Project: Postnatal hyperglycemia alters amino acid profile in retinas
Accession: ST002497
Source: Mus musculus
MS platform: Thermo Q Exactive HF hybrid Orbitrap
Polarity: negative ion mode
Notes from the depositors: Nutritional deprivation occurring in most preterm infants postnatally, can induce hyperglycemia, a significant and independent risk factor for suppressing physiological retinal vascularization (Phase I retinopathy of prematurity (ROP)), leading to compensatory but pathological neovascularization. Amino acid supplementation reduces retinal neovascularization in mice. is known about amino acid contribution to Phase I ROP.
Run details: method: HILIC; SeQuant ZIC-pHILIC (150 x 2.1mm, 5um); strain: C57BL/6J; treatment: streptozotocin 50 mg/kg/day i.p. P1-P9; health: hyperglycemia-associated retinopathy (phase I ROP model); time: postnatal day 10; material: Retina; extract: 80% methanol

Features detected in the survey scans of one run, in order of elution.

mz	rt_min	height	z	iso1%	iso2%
123.625	11.43	4.1e4	-	-	-
255.009	11.43	4.0e4	-	-	-
78.294	11.43	3.6e4	-	-	-
256.236	11.43	2.7e4	-	-	-
433.087	11.46	1.8e5	-	-	-
222.872	11.46	9.8e4	-	-	-
521.033	11.46	8.4e4	-	-	-
151.981	11.46	7.9e4	-	-	-
661.105	11.46	5.4e4	-	-	-
292.058	11.48	1.2e5	-	-	-
250.018	11.48	1.2e5	-	-	-
101.071	11.48	7.2e4	-	-	-
536.089	11.51	8.4e4	-	-	-
173.008	11.51	3.5e4	-	-	-
382.100	11.53	1.2e5	-	-	-
128.054	11.53	5.7e4	-	-	-
68.995	11.53	3.3e4	-	-	-
167.043	11.56	1.1e5	-	-	-
125.899	11.56	6.5e4	-	-	-
270.065	11.56	4.6e4	-	-	-
593.144	11.56	4.6e4	-	-	-
199.169	11.56	3.6e4	-	-	-
94.996	11.56	3.2e4	-	-	-
302.055	11.56	3.2e4	-	-	-
229.044	11.56	2.6e4	-	-	-
173.056	11.58	8.2e4	-	-	-
341.109	11.58	1.9e4	-	-	-
293.042	11.60	1.7e5	-	-	-
433.113	11.60	4.6e4	-	-	-
258.038	11.60	4.5e4	-	-	-
338.073	11.60	4.4e4	-	-	-
174.985	11.60	3.1e4	-	-	-
213.016	11.60	2.5e4	-	-	-
350.073	11.63	1.9e5	1	16	-
308.098	11.63	1.2e5	-	-	-
328.128	11.63	9.6e4	-	-	-
146.141	11.63	5.6e4	-	-	-
146.108	11.63	5.5e4	-	-	-
91.039	11.63	4.2e4	-	-	-
146.172	11.63	3.4e4	-	-	-
